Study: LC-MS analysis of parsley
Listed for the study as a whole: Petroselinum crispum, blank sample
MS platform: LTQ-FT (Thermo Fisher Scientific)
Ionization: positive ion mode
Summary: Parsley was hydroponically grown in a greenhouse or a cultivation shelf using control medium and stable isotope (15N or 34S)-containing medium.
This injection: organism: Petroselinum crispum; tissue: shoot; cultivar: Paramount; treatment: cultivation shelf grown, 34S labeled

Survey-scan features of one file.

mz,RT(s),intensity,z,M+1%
706.264,2839,4.1e4,2,84
321.083,2839,3.6e4,-,-
724.362,2841,6.5e4,1,28
681.261,2841,1.6e4,1,25
469.231,2845,1.3e5,1,14
807.324,2845,1.1e5,1,27
321.084,2845,8.3e4,-,-
954.490,2845,6.5e4,1,43
677.185,2845,5.1e4,1,20
507.188,2845,4.8e4,1,17
544.301,2845,2.3e4,-,-
496.192,2845,1.7e4,2,65
581.541,2845,1.6e4,-,-
514.290,2847,9.3e4,1,15
271.061,2847,7.2e4,1,17
452.123,2847,4.4e4,-,-
462.236,2847,3.1e4,1,20
572.333,2847,2.5e4,1,20
613.847,2847,1.7e4,-,-
646.226,2849,3.8e4,-,-
656.159,2849,3.7e4,-,-
519.118,2849,3.1e4,-,-
656.198,2851,1.2e5,-,-
650.959,2851,7.7e4,-,-
1301.211,2851,3.2e4,-,-
652.353,2851,2.2e4,-,-
217.504,2853,1.4e5,-,-
434.102,2855,1.1e5,-,-
260.471,2855,1.0e5,-,-
162.731,2855,7.1e4,-,-
657.221,2855,6.3e4,-,-
438.287,2855,5.6e4,-,-
118.805,2855,5.0e4,-,-
130.153,2855,4.7e4,-,-
649.176,2855,4.4e4,-,-
216.500,2855,4.3e4,-,-
262.451,2855,3.7e4,-,-
262.615,2855,2.5e4,-,-
118.938,2858,1.4e5,-,-
646.187,2858,1.3e5,-,-
